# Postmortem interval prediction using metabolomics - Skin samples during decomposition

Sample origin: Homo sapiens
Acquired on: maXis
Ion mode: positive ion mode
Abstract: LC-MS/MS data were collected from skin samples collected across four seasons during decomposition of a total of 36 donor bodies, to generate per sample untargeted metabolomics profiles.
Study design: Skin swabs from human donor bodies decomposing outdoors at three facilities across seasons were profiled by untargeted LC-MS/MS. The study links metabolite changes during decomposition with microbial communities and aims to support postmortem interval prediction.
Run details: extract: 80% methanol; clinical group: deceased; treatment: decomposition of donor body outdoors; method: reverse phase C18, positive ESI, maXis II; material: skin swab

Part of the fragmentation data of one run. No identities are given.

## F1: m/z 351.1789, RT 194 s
**High (50-100%)** 205.1232,211.0804,237.1221,279.1231,314.1725,334.1689,349.1905
**Mid (15-50%)** 93.0719,97.0602,141.0902,151.1096,179.0589,220.1322,225.1302,238.1707,277.1353,285.0738,307.1593,333.0961,333.1842,339.2267,348.9590

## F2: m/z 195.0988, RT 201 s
**High (50-100%)** 195.0968
**Mid (15-50%)** 178.9834
**Low (0-15%)** 82.0747,109.0672,151.1170

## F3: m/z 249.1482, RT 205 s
**High (50-100%)** 112.9876,118.0934,123.0296,125.1046,129.0553,175.0566
**Mid (15-50%)** 105.0323,149.0455,167.1086

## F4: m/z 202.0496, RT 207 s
**High (50-100%)** 202.0528
**Mid (15-50%)** 87.0338,156.1198,183.1420
**Low (0-15%)** 105.8858,117.0904,143.1109,176.0737,178.9931,183.0152,198.9560

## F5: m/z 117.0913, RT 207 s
**High (50-100%)** 117.0930
**Low (0-15%)** 87.0473,89.0565

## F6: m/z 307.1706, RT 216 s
**High (50-100%)** 307.1704
**Mid (15-50%)** 107.0457,133.0607,273.1930,305.1347
**Low (0-15%)** 108.0530,147.0644,147.1140,159.0775,179.1179,183.0988,187.1009,188.1176,215.1373,227.1670,231.1377,233.1466,234.1474,249.1554,273.1482,291.0759,291.1968

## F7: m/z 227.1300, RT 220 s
**High (50-100%)** 227.1314
**Mid (15-50%)** 149.0593,163.1097,209.1238
**Low (0-15%)** 95.0533,95.0679,95.0830,96.0900,119.0861,121.0995,127.1155,135.1138,139.0802,145.1248,164.1163,173.0755,181.0349,181.1339,191.1357,193.1276,209.1480,211.0918

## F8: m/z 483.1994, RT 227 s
**High (50-100%)** 481.1694,481.1986
**Mid (15-50%)** 120.0539,145.0500,222.9656,233.0837,233.1168,255.1720,267.0901,271.0110,293.0804,296.1090,320.0792,326.2067,333.1396,335.1286,338.0685,395.1622,425.2524,449.1518,471.2374,481.2678

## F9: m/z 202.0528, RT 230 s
**High (50-100%)** 202.0496
**Mid (15-50%)** 97.0963,123.1184,125.0971,143.1088
**Low (0-15%)** 190.1036

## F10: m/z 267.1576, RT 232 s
**High (50-100%)** 267.1559
**Mid (15-50%)** 209.1277
**Low (0-15%)** 105.0274,107.0785,123.0455,142.0140,181.0885,192.1149,203.0621,222.1212,227.9984,228.1050,231.1725,236.7842,243.0985,244.0698,249.1400,250.2300,261.2312

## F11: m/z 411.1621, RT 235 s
**High (50-100%)** 411.1643
**Mid (15-50%)** 409.1838,409.2388
**Low (0-15%)** 107.0851,108.0811,131.0761,153.0879,165.1264,172.0679,193.0850,210.1225,211.1377,221.1528,250.1000,253.1072,273.1470,297.0840,339.1085,347.2188,351.1383,387.1733,409.2734

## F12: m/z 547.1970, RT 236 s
**High (50-100%)** 337.1045
**Mid (15-50%)** 261.1119
**Low (0-15%)** 95.0467,125.0997,135.0870,161.0876,199.0867,214.0841,233.0549,233.0730,234.0821,235.0611,247.1097,248.1369,265.1268,309.1563,312.1644,335.1870,338.0981,338.1128,339.1039,340.1214

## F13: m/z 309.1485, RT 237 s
**High (50-100%)** 309.1502
**Mid (15-50%)** 82.0722,105.0710,119.0892,162.0702,191.1070,215.1012,229.0873,271.1248,275.2049,290.2168,293.2078,307.1619
**Low (0-15%)** 125.0932,137.9941,141.0571,173.1202,181.1019,235.0666,246.1827,251.1287,275.1804

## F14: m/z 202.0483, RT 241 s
**High (50-100%)** 202.0480
**Mid (15-50%)** 106.0417,133.1241,178.9974
**Low (0-15%)** 167.1307,167.1496

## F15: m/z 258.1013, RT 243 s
**High (50-100%)** 105.0327,163.0750,164.0742,197.0118,215.0224,258.1007
**Mid (15-50%)** 106.0359,160.9773,160.9907,239.1285
**Low (0-15%)** 87.0586,116.0787,161.9931,164.0122,164.0275,191.0521,192.0704,196.9810,216.0214,231.0852,240.1475,249.1020

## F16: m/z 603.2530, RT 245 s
**High (50-100%)** 365.1347
**Mid (15-50%)** 261.1086,366.1442
**Low (0-15%)** 262.1143,363.1427,365.0497,365.1981,367.1459,367.1780

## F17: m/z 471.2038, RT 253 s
**High (50-100%)** 261.1117
**Mid (15-50%)** 233.0845,262.1088,309.1501
**Low (0-15%)** 81.0631,179.0046,227.1292,234.0503,237.0753,247.1624,255.0925,259.0930,260.9522,261.0436,275.1548,300.1262,307.1794,337.1098,349.1667,391.2324,453.2279,469.2180

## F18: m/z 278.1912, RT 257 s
**High (50-100%)** 101.0648,136.1109,179.0874,189.1151,233.1714,261.1763
**Mid (15-50%)** 109.0557,125.0579,133.0599,193.1399,205.1055,215.0167,218.0803,218.1144,219.0243,219.1584,233.1315,247.0253,247.0816,249.2237,260.1658,263.1371

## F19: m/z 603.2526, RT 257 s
**High (50-100%)** 365.1351
**Mid (15-50%)** 259.0930,261.1007,366.1378
**Low (0-15%)** 230.1204,245.1456,253.1290,271.0852,277.0982,313.0912,332.2573,337.1082,366.0881,367.1578,367.1841,453.2647,455.1753

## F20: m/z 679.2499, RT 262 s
**High (50-100%)** 337.1043,365.1344
**Mid (15-50%)** 366.1402
**Low (0-15%)** 338.1060,339.1111,365.0260,367.1494,367.1880

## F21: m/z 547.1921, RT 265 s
**High (50-100%)** 337.1049
**Mid (15-50%)** 338.1087
**Low (0-15%)** 106.0323,139.0406,171.0974,197.1186,233.0838,239.1462,261.1140,292.1400,305.0979,307.1897,309.0224,332.1334,335.1534,337.0006,338.0725,339.1075,367.2217,405.1512,409.0442,545.3296

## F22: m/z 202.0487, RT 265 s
**High (50-100%)** 141.0719,156.1302,175.0640,181.0263
**Mid (15-50%)** 133.9741,156.7998

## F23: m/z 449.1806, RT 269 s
**High (50-100%)** 449.1802
**Low (0-15%)** 146.0849,173.1418,183.1113,185.1298,189.0886,219.1019,233.0794,239.1313,243.1561,257.1354,267.1718,285.9490,293.1524,296.1443,301.2009,333.0959,345.2160,346.9896,431.1687,447.2046,447.2710

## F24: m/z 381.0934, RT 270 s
**High (50-100%)** 95.0776,105.0348,136.0809,137.0919,150.0378,165.1303,233.0671,240.1674,277.1283,363.1039,379.1811,379.2402
**Mid (15-50%)** 160.1234,195.1166,210.1417,223.1017,227.0636,251.1001,289.1748,290.1483,360.2501,365.1553

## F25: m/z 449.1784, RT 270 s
**High (50-100%)** 449.1766
**Mid (15-50%)** 259.1565,333.0992
**Low (0-15%)** 135.1225,189.1138,202.1041,227.1268,231.1572,233.1199,234.0915,235.0913,241.1394,245.1422,246.0432,259.1052,334.0095,334.0971,411.2478,429.2405,430.2455,432.2597,447.2992

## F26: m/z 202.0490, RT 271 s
**High (50-100%)** 202.0506
**Low (0-15%)** 100.0851,165.0904,174.0440,178.0382,178.9796

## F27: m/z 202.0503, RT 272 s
**High (50-100%)** 202.0493
**Low (0-15%)** 80.0725

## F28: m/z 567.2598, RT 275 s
**High (50-100%)** 565.3713
**Mid (15-50%)** 85.0214,165.0496,167.0871,173.0145,207.0725,208.1270,211.1238,225.0814,238.1457,249.0816,251.1393,263.2101,265.1578,267.0809,307.1723,323.1467,391.1863,472.2653,564.3268,565.1804,565.2746

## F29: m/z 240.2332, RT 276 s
**High (50-100%)** 240.2327
**Mid (15-50%)** 163.0776
**Low (0-15%)** 95.0888,105.0349,106.0373,117.0962,118.9875,121.1051,139.1103,162.9164,163.0376,164.0771,183.1751,184.0479,184.1662,185.0903,191.0394,221.2020,223.1298,229.0216,237.0470

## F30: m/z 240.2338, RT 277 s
**High (50-100%)** 163.0689,240.2347
**Mid (15-50%)** 105.0320,117.0898
**Low (0-15%)** 106.0291,123.0438,127.0812,133.0889,163.0159,164.0115,164.0536,164.0790,165.0930,165.1522,211.1904,221.1568,223.1158,223.1689

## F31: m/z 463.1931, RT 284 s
**High (50-100%)** 463.1933
**Low (0-15%)** 135.1102,168.0726,189.0723,191.0716,191.1037,228.1388,233.0407,234.0859,256.1258,263.0945,302.1023,341.1796,347.0944,425.2057,426.3043,445.1863,445.2462,448.2880,461.2134,461.2463,461.2736

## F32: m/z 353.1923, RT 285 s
**High (50-100%)** 351.2187
**Mid (15-50%)** 105.0397,119.0885,139.1120,151.0975,165.0594,165.0817,167.0847,175.0759,189.1127,203.0550,214.0775,235.1196,235.1422,253.1839,275.1895,288.2003,297.1216,309.0739,335.2283,351.1844,351.2492

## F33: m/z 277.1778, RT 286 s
**High (50-100%)** 277.1817
**Low (0-15%)** 109.0969,119.0827,123.1214,125.0654,165.1710,173.0977,215.1765,229.9930,233.1044,244.1663,259.1712,259.2047,261.0770,272.7940

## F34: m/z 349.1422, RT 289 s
**High (50-100%)** 109.0943,125.0976,135.0830,149.0561,150.0697,178.0859,181.0383,233.0704,269.0998,294.2162,347.1844
**Mid (15-50%)** 155.0483,209.0741,215.0189,235.0733,251.1225,255.9821,266.9011,304.1671,309.1304,309.1474,347.2456

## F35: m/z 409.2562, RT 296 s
**High (50-100%)** 409.2538
**Mid (15-50%)** 407.2018
**Low (0-15%)** 95.0477,100.0446,133.1015,139.0792,159.1013,163.1158,184.0921,210.1951,233.1249,238.0295,248.0297,267.0096,279.1984,280.1554,281.0812,285.1024,293.2221,389.1447,391.0898,407.2739

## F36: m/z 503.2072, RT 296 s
**High (50-100%)** 167.0763,261.1168,277.1219,293.1101,485.2014
**Mid (15-50%)** 80.0681,179.0685,180.0596,183.0454,183.0798,214.0790,237.0090,251.0687,252.0757,262.1071,265.1109,294.1161,345.1919,473.2087,500.2277,500.3460,501.2800

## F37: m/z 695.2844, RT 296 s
**High (50-100%)** 695.2872
**Mid (15-50%)** 253.1548,337.1163,635.2694,636.2833
**Low (0-15%)** 149.0964,151.0773,181.0799,201.0944,309.1987,321.1981,365.1373,367.1740,368.2356,379.2119,381.1871,383.2188,387.9578,395.1877,515.2311,575.2277,635.2101

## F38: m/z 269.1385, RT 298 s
**High (50-100%)** 83.0744,95.0865,111.0389,162.9887,173.0428,215.1238,219.0577,227.1350,233.1754,251.1860
**Mid (15-50%)** 80.9361,171.0595,267.1502

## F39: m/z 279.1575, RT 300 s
**High (50-100%)** 279.1560
**Mid (15-50%)** 261.1993
**Low (0-15%)** 112.0827,121.0880,161.1375,165.0905,165.1687,178.9986,181.1340,189.1169,191.0821,193.0930,207.0594,245.1912,252.2377,261.1519,263.1689,277.1648

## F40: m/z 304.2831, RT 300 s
**High (50-100%)** 304.2868
**Mid (15-50%)** 122.0785
**Low (0-15%)** 89.9934,96.0860,102.0590,105.0295,118.0920,122.0254,127.0768,159.1062,190.1635,190.9966,191.1733,201.0518,209.2116,221.1264,238.2094,261.1034,283.0371,285.1743,302.2208,302.2557

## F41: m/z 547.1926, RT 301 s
**High (50-100%)** 337.1072
**Mid (15-50%)** 338.1127
**Low (0-15%)** 163.0795,193.1278,227.0513,233.0799,234.0757,261.1136,299.0608,307.0905,307.1311,308.0858,315.1610,338.0572,339.0719,371.2603,429.2539,545.3180,545.3477

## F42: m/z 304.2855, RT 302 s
**High (50-100%)** 304.2841
**Low (0-15%)** 102.0528,107.0721,121.1008,122.0759,149.0633,151.0431,156.0978,164.0758,165.1470,166.1624,171.1357,196.0414,215.0150,249.2207,257.0895,265.1231,267.1992,268.0679,288.1688,301.1084,302.2744

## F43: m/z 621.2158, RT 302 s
**High (50-100%)** 307.0935
**Mid (15-50%)** 308.0921,337.1097,338.1039
**Low (0-15%)** 125.0849,178.1244,197.1201,238.1391,250.9084,305.1688,331.9518,335.2241,365.1375,379.2698,380.1121,380.1970,387.1629,393.1071,411.9740,489.2435,618.1694,619.3099

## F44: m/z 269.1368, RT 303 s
**High (50-100%)** 141.1278,149.0663,205.1955,216.0733,217.1530,227.1450,244.0827,245.0372,250.1455,251.1850,251.2016,253.1806,267.1502
**Mid (15-50%)** 173.1007,196.9771

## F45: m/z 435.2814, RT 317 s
**High (50-100%)** 435.2803
**Mid (15-50%)** 417.2800,433.2636
**Low (0-15%)** 121.0398,149.1358,177.0946,182.0279,189.1117,193.1636,209.1497,212.0746,223.1220,234.0779,245.1434,250.1000,253.2065,277.2097,278.1691,296.9950,359.1593,417.2322,418.2825

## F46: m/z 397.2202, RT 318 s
**High (50-100%)** 397.2218
**Mid (15-50%)** 395.1725
**Low (0-15%)** 163.0537,163.1099,183.1444,190.1012,207.1301,209.1176,211.1085,213.0318,227.1321,231.1622,253.1915,259.1287,261.1180,267.0937,309.1695,335.1440,358.2038,359.6654,377.2212,395.2288

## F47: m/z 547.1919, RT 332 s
**High (50-100%)** 337.1053
**Mid (15-50%)** 338.1042,545.3218
**Low (0-15%)** 125.0867,233.0814,337.0086,339.1197,545.1389,545.1828,545.2797

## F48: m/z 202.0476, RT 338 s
**High (50-100%)** 178.9552,185.1138

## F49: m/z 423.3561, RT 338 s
**High (50-100%)** 320.2924
**Mid (15-50%)** 110.0556,114.0861,149.0614,180.9880,227.0948,237.0433,237.1317,252.2174,255.0637,265.1503,282.2640,310.2699,321.2540,337.1001,367.1775,395.0056,421.2540
**Low (0-15%)** 105.0357,208.0972,327.2682,400.2139

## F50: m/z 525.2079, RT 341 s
**High (50-100%)** 253.1428,261.1084,409.1334
**Mid (15-50%)** 121.0733,157.0868,178.9771,183.1099,209.0557,209.1675,219.1050,259.1064,291.1928,293.2123,295.2192,305.0839,305.1079,383.1634,403.1606,410.1290,437.2661,522.3563,523.3013

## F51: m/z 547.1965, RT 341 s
**High (50-100%)** 337.1057
**Low (0-15%)** 104.1091,177.1170,217.0878,233.0771,234.0937,295.2059,299.1752,315.1923,318.2163,319.2328,321.1880,329.2110,334.2017,338.1006,359.1362,510.3286,511.3730,527.3609,545.1802,545.2860,545.3596

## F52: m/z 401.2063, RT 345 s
**High (50-100%)** 401.2029
**Mid (15-50%)** 149.0540,281.1462,345.1397,399.1885,399.3058
**Low (0-15%)** 82.0718,105.0360,159.1205,164.1159,196.1259,210.1346,213.1463,231.1319,243.1235,245.1348,271.1675,277.2151,323.1727,354.2397,399.1280,399.2584

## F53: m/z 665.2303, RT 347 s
**High (50-100%)** 337.1077,351.1210
**Mid (15-50%)** 338.1109,351.0888,352.1404,663.4214
**Low (0-15%)** 161.1197,220.1420,334.1898,335.1995,337.0559,338.0735,339.1774,341.2655,351.2307,352.1067,365.2767,377.2917,388.2247,411.1645,517.2985,663.3696

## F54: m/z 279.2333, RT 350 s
**High (50-100%)** 109.1029,148.0998,169.1263,201.1682
**Mid (15-50%)** 81.0568,95.0889,97.0972,106.9818,107.0888,137.1291,167.1385,188.1498,197.0109,224.1767,233.1295
**Low (0-15%)** 238.8204

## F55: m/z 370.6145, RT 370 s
**High (50-100%)** 163.0752
**Mid (15-50%)** 105.0267
**Low (0-15%)** 95.0524,99.0746,106.0404,133.0737,157.1317,180.9930,195.1397,226.1784,246.1254,251.1311,253.0144,269.1768,270.0222,284.1586,295.0428,311.0600,312.0595,333.2580,352.3295,353.3283

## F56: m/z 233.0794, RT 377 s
**High (50-100%)** 233.0785
**Low (0-15%)** 229.9925

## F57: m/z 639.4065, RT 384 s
**High (50-100%)** 639.4050
**Low (0-15%)** 181.0972,183.1347,243.1187,259.1155,297.2529,337.1144,338.1082,340.1160,341.2048,343.2073,347.1172,371.2138,375.2047,391.1893,443.3467,461.3789,507.2823,553.3039,554.2885,637.3647,637.4340

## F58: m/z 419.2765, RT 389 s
**High (50-100%)** 419.2753
**Mid (15-50%)** 163.0751
**Low (0-15%)** 105.0333,139.0312,162.1213,164.0742,177.1129,196.9743,221.1309,230.1037,245.1301,255.2276,293.1086,297.0854,297.2062,298.1118,316.2965,341.2969,345.1524,375.2103,387.1957,401.1499

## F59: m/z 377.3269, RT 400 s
**High (50-100%)** 195.1257
**Mid (15-50%)** 89.0613,99.1135,133.0879,196.1278
**Low (0-15%)** 113.1409,134.0919,170.0195,177.1130,183.0037,195.0353,195.0797,196.1089,204.9699,227.2397,268.2857,315.2856,319.2930,344.2097,352.2195,356.2048,375.2264

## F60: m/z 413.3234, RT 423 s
**High (50-100%)** 413.3181
**Mid (15-50%)** 148.0601
**Low (0-15%)** 95.0523,95.0880,105.0677,109.0990,127.9580,130.0531,133.1011,149.0624,177.0843,201.1661,207.1120,233.0901,251.1886,261.0963,301.2863,394.2811,395.3615,396.3249,396.3735,411.3416

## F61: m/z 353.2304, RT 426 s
**High (50-100%)** 195.1020
**Mid (15-50%)** 82.0066,95.0105,135.0788,151.0577,151.0745,181.0947,195.0231,211.0856,225.0862,247.0962,315.2691,351.2302
**Low (0-15%)** 208.0586,213.1779,222.0323,293.2029,307.2196,334.2977,338.3250,351.1959,351.2897

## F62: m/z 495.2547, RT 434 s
**High (50-100%)** 493.3264
**Mid (15-50%)** 135.0863,166.0568,179.1116,203.1710,237.1294,270.9955,283.1709,407.2444,463.2910,476.4502,493.2514
**Low (0-15%)** 97.0166,176.1206,251.0956,285.1322,311.2605,340.1905,384.1262,413.6947,439.1833,464.2698

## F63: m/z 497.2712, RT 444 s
**High (50-100%)** 497.2758
**Mid (15-50%)** 277.2164,295.2294,441.2026
**Low (0-15%)** 125.1250,133.0980,171.0994,175.1496,183.1726,185.1378,187.1028,193.1979,217.1307,227.1321,245.1453,295.1512,295.1963,410.2977,481.3429,490.9164,495.2432,495.3539
